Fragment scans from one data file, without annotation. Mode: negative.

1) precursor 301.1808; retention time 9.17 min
301.1799,100

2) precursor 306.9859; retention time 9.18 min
304.9891,100;306.9862,60

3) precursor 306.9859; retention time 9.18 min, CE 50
132.0106,3;167.9860,5;306.9857,100

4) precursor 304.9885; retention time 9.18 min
304.9889,100

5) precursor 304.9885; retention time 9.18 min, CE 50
132.0075,2;167.9856,19;304.9889,100

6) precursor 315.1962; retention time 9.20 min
315.1956,100

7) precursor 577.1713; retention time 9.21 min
573.1765,7;577.1725,100

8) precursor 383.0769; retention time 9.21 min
383.0770,100

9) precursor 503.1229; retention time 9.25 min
194.0610,33;195.0647,5;196.0770,100;197.0797,16

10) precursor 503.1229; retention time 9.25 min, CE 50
196.0766,25;197.0803,4;240.0664,100;241.0699,14;503.1225,22

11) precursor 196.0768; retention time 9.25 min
194.0610,100

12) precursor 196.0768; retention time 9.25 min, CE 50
196.0766,100
